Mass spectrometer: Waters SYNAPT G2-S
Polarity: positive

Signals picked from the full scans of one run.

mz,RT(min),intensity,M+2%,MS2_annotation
193.086,2.80,4.5e3,-,
109.065,2.80,4.1e3,-,
273.960,2.80,3.1e3,-,
194.003,2.80,2.6e3,-,
287.001,2.80,2.2e3,-,
248.960,2.80,2.2e3,-,
344.207,2.89,1.5e4,-,
175.149,2.89,5.2e3,-,
397.110,2.89,5.1e3,-,
137.061,2.89,3.0e3,-,
257.964,2.89,2.1e3,-,
208.095,2.94,2.3e4,-,
316.212,2.94,2.1e4,-,
399.126,2.94,1.6e4,-,
223.095,2.94,7.0e3,-,
221.079,2.94,6.5e3,-,
427.193,2.94,6.2e3,-,
291.132,2.94,5.9e3,-,
227.126,2.94,5.9e3,-,
471.219,2.94,4.6e3,-,
133.102,2.94,3.8e3,-,
265.106,2.94,3.6e3,-,
293.146,2.94,3.4e3,-,
307.116,2.94,3.3e3,-,
251.126,2.94,3.1e3,-,
111.081,2.94,2.3e3,-,
239.090,3.00,2.2e4,-,
425.178,3.00,9.6e3,-,
455.225,3.00,5.7e3,-,
207.101,3.00,4.4e3,-,
453.208,3.00,3.7e3,-,
173.133,3.00,2.4e3,-,
241.105,3.08,6.4e3,-,
399.165,3.08,3.1e3,-,
421.147,3.08,2.8e3,-,
123.081,3.08,2.3e3,-,
469.169,3.08,2.1e3,-,
304.212,3.14,1.9e5,-,
272.186,3.14,1.9e4,-,
191.071,3.14,1.1e4,-,C11H11O3+
